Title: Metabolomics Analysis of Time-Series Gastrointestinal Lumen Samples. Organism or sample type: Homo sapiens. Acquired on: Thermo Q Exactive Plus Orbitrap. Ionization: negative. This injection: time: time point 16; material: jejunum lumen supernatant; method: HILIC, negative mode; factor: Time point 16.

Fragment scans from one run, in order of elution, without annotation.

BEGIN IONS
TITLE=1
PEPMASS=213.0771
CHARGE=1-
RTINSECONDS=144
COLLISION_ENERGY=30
213.0768 999
197.9902 18
177.9007 34
169.0478 11
157.0145 11
149.1150 94
147.0995 49
136.9183 10
136.0417 9
93.0522 12
77.1106 9
64.9687 153
63.9607 41
54.8978 9
END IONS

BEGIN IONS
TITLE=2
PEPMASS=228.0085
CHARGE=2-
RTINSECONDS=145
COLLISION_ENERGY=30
376.0586 74
269.0108 361
228.0110 719
209.0471 42
189.0541 81
188.5320 190
188.0299 999
148.0385 93
141.0018 41
131.0488 47
125.8724 39
79.9557 914
62.0266 34
53.1001 39
50.8852 42
50.8034 34
END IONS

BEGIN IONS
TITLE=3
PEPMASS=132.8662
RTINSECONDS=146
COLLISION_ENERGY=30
132.8662 999
123.0671 17
112.4900 16
88.6012 18
61.3191 17
END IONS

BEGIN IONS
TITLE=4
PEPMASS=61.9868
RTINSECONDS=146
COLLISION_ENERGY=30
61.9867 999
END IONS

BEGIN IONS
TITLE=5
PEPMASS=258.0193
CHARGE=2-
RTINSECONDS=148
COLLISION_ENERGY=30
436.0818 62
435.0756 101
421.0560 55
289.5035 31
258.0194 844
221.8416 195
219.8442 59
218.0402 487
211.0300 118
210.5287 770
200.2306 110
79.9557 999
END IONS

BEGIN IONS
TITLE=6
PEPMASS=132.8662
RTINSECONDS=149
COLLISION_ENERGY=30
132.8661 999
66.9828 15
62.9795 15
55.9359 17
END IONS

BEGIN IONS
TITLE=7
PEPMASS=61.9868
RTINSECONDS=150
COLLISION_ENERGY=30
61.9868 999
END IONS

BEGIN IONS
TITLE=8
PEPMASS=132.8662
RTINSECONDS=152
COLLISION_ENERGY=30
132.8661 999
120.4182 18
104.2468 16
77.8118 15
72.0336 19
66.4188 15
55.1405 17
51.1261 17
END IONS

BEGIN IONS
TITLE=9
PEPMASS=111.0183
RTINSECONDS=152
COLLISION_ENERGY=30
111.0183 999
94.4148 150
85.2000 147
80.1523 147
57.9123 130
53.4807 144
51.8568 183
END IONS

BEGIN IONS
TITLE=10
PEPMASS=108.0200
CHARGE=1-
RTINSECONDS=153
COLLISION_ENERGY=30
108.0200 999
105.3330 42
97.2638 43
END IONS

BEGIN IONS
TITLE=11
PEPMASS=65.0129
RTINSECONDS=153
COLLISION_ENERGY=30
65.0129 999
64.9440 10
64.0052 36
END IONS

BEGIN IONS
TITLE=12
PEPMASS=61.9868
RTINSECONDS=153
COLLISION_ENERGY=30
61.9868 999
END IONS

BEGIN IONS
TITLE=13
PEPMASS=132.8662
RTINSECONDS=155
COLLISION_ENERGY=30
132.8661 999
52.4858 15
END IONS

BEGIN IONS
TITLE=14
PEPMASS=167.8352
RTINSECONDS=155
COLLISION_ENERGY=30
167.8353 213
132.8661 999
80.0491 62
END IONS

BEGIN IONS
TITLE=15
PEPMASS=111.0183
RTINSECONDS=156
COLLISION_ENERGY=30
111.0187 999
88.6095 110
52.9721 130
END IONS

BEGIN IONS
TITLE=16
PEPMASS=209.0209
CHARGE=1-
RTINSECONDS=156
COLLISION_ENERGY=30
126.1319 500
123.0548 999
94.1303 509
END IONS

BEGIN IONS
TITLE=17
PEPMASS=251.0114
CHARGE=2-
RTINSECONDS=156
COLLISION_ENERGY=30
422.0667 80
421.0579 55
251.0109 489
218.4605 50
211.0329 524
204.0216 49
203.5217 69
193.0492 112
186.9746 48
175.0386 66
110.9341 41
103.5879 46
79.9557 999
60.0785 51
57.3201 45
END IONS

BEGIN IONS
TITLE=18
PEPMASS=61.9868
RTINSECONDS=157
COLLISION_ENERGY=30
61.9867 999
END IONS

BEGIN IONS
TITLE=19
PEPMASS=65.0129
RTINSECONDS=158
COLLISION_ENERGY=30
65.0129 999
58.5626 10
53.5774 10
END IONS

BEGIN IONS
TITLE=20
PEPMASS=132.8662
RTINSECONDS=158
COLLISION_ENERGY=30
132.8661 999
100.6107 17
71.9727 17
62.1760 16
END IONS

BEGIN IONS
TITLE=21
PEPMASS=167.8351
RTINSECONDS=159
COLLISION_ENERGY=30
167.8349 189
132.8661 999
END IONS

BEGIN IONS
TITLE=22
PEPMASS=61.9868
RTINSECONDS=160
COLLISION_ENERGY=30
61.9867 999
END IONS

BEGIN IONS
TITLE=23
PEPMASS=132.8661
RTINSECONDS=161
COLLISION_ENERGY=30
132.8662 999
105.4951 18
90.7424 14
57.6590 14
55.4364 13
END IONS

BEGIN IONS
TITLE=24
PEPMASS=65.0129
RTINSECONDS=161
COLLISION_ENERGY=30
65.0129 999
61.9090 12
END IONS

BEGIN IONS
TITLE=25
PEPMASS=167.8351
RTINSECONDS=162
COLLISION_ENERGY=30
167.8351 210
132.8661 999
END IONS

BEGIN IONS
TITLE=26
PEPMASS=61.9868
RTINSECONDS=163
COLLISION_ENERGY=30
61.9867 999
END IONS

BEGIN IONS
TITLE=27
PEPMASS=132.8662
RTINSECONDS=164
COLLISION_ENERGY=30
132.8661 999
84.3942 14
55.8635 16
END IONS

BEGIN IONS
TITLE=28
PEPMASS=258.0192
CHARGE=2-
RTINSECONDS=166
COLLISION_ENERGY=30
476.9814 60
435.0741 94
421.0571 58
355.1165 51
258.0201 507
248.3353 47
221.8416 254
219.8447 63
218.0403 206
210.5292 710
181.2502 59
100.2408 50
80.2136 47
79.9557 999
72.6665 44
57.8265 46
55.7668 43
53.5216 47
END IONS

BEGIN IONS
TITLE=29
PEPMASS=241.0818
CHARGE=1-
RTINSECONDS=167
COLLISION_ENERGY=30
241.0831 999
223.1278 140
144.0190 90
143.9170 98
57.0873 87
END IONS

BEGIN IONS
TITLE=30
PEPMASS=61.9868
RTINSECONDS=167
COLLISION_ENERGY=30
61.9867 999
END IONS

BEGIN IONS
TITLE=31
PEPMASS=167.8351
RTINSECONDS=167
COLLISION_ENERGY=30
167.8351 162
132.8661 999
END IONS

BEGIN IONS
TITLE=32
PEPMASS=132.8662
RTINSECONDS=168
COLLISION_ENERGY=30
132.8661 999
88.4703 19
81.0375 18
78.0470 18
65.7292 18
55.5434 16
END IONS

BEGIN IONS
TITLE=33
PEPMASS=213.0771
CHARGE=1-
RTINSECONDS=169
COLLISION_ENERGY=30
213.0767 999
197.9908 16
184.8498 10
177.9017 44
149.1149 99
147.0991 55
142.0031 19
131.0898 11
99.0184 13
93.0521 15
92.0487 19
64.9688 113
63.9607 53
END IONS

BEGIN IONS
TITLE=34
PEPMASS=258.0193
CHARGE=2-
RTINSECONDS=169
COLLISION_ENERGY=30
436.0841 40
435.0725 144
421.0570 54
414.7462 32
345.2160 32
258.0193 594
221.8415 196
219.8441 39
218.0403 288
211.0300 43
210.5290 688
199.6456 55
79.9557 999
END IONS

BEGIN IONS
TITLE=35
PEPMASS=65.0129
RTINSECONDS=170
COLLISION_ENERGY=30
65.0129 999
59.0196 9
END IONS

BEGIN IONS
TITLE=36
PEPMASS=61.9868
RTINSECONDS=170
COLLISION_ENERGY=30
61.9867 999
END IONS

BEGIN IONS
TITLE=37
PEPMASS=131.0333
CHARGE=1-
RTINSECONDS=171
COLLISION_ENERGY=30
131.0336 188
87.0435 999
52.0197 87
50.9159 102
END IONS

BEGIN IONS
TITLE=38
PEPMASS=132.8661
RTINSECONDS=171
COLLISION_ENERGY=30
132.8661 999
116.7434 18
95.7762 20
94.9040 18
85.2505 17
81.7026 21
81.3405 17
78.1304 20
55.4648 19
END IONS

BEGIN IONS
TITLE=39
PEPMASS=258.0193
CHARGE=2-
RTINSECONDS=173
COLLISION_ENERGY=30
436.0806 95
435.0735 129
421.0594 99
407.0807 32
258.0191 619
221.8418 198
219.8446 91
218.0400 287
211.0303 111
210.5506 32
210.5287 898
199.6456 77
79.9557 999
END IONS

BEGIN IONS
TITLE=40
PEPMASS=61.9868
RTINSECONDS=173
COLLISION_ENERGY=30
61.9867 999
END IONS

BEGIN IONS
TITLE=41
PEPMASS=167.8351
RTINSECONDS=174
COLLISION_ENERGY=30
167.8351 215
132.8662 999
END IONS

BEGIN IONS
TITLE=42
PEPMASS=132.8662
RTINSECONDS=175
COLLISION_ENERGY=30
132.8661 999
100.4238 16
94.4836 15
52.1469 13
END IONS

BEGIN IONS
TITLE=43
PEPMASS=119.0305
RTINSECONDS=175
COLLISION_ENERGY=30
119.0305 999
115.1453 50
101.0201 110
63.0042 312
55.0174 51
END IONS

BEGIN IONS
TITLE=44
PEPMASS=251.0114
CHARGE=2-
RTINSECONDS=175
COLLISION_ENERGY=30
422.0668 138
421.0587 54
342.1094 111
251.0112 555
211.5348 61
211.0327 451
203.5210 163
82.7589 33
79.9557 999
END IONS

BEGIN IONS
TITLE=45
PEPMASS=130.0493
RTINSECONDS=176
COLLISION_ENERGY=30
88.0389 266
84.6063 154
75.8629 158
75.0011 193
72.1328 149
58.0282 999
END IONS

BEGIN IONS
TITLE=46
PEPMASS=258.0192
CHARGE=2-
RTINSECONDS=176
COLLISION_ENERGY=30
436.0809 72
435.0740 114
421.0584 66
407.0787 42
356.1244 40
355.1168 33
258.0192 631
218.5423 50
218.0405 342
211.0303 99
210.5288 856
79.9557 999
END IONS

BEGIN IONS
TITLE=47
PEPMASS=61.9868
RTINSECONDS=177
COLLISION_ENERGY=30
61.9867 999
END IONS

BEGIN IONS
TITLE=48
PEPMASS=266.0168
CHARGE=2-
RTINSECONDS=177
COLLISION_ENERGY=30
451.0718 31
266.0165 532
230.9960 235
226.0385 230
219.0272 36
218.5266 508
200.3307 36
151.0384 50
123.0076 40
79.9558 999
END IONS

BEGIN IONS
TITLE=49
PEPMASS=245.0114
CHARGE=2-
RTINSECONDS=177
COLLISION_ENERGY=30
410.0665 185
245.0111 522
216.9807 56
205.5351 47
205.0513 66
205.0327 391
203.0816 250
199.9894 72
190.0272 467
183.0648 207
178.0616 61
157.0678 35
153.0544 134
131.0332 343
116.0340 67
80.9634 43
79.9557 999
74.0233 141
END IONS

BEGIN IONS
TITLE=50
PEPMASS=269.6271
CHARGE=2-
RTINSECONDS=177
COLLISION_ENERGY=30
535.6104 39
466.2307 36
465.2298 460
345.6413 34
335.6043 32
269.6269 451
261.7419 37
241.9672 35
229.0159 125
202.6497 43
176.0927 40
168.6411 35
127.9721 31
100.0471 32
85.7720 32
79.9557 239
74.0231 999
54.9371 32
END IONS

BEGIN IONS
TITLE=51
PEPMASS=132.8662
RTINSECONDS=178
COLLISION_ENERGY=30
132.8662 999
121.0975 14
END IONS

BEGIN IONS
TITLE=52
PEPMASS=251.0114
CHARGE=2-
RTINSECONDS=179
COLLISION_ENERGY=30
502.3910 37
487.8691 38
422.0647 154
421.0591 42
342.1097 144
251.0114 599
221.0916 94
211.5341 44
211.0328 553
203.5878 34
203.5201 211
106.0736 30
79.9557 999
END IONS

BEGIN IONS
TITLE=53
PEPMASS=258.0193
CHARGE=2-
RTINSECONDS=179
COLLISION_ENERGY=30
436.0812 60
435.0738 110
421.0574 73
407.0800 41
356.1264 47
258.0192 635
221.8408 44
218.5428 38
218.0405 303
211.0310 90
210.5287 862
96.9581 35
79.9557 999
END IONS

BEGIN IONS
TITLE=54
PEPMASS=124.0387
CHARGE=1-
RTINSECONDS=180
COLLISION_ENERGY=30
124.0388 999
109.0150 308
50.0107 40
END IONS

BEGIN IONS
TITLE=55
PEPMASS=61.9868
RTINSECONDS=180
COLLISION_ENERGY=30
61.9868 999
END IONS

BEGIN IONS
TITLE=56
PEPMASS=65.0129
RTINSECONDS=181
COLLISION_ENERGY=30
65.0129 999
57.8267 10
57.3491 11
54.4300 11
END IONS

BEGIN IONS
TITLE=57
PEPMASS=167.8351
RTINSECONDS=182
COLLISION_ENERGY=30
167.8350 178
132.8661 999
END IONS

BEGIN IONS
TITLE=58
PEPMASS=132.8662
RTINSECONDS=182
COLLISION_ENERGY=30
132.8661 999
126.2168 15
101.7270 16
97.8339 16
87.8088 14
85.8823 14
73.8542 17
56.3516 14
52.5930 18
END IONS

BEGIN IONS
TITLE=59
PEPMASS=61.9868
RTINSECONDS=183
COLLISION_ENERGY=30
61.9867 999
END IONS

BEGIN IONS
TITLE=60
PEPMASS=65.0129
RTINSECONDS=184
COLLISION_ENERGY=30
65.0129 999
62.5914 11
END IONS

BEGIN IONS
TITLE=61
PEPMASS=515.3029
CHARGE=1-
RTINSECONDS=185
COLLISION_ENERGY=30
515.3028 999
194.2200 14
159.8733 13
96.9580 15
END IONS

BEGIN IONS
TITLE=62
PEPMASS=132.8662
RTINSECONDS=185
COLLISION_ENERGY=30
132.8661 999
120.7128 17
111.8757 16
81.9137 18
65.6573 17
END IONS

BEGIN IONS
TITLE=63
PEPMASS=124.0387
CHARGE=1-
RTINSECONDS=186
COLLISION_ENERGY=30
124.0387 999
109.0152 286
96.0439 27
81.0205 18
END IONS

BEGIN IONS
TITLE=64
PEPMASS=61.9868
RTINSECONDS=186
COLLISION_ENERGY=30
61.9868 999
END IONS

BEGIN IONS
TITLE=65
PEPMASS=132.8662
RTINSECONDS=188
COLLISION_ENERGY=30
132.8661 999
122.1665 18
78.5146 16
72.7756 16
END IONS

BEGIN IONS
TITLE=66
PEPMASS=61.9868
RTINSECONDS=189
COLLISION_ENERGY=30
61.9867 999
END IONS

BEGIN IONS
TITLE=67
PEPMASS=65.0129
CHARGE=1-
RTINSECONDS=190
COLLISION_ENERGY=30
65.0129 999
56.2011 11
51.9071 11
50.3076 11
END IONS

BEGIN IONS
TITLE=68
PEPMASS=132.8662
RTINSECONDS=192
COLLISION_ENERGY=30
132.8661 999
109.3160 15
91.1374 19
76.3623 19
70.6996 18
END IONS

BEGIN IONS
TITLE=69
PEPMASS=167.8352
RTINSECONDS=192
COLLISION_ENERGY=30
167.8350 211
132.8661 999
END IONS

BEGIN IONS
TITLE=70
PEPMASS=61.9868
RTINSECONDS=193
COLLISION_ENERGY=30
61.9868 999
END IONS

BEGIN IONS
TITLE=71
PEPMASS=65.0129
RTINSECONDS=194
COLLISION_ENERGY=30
65.0129 999
57.5834 10
END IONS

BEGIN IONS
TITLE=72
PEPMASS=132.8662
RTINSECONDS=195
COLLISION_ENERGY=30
132.8662 999
126.1075 19
121.8117 17
113.8545 17
57.6190 17
END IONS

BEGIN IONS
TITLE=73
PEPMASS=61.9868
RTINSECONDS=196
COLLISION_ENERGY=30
61.9868 999
END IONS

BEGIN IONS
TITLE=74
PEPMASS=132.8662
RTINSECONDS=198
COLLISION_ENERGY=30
132.8662 999
128.2869 17
125.4471 18
99.1217 17
98.6990 18
73.4745 17
END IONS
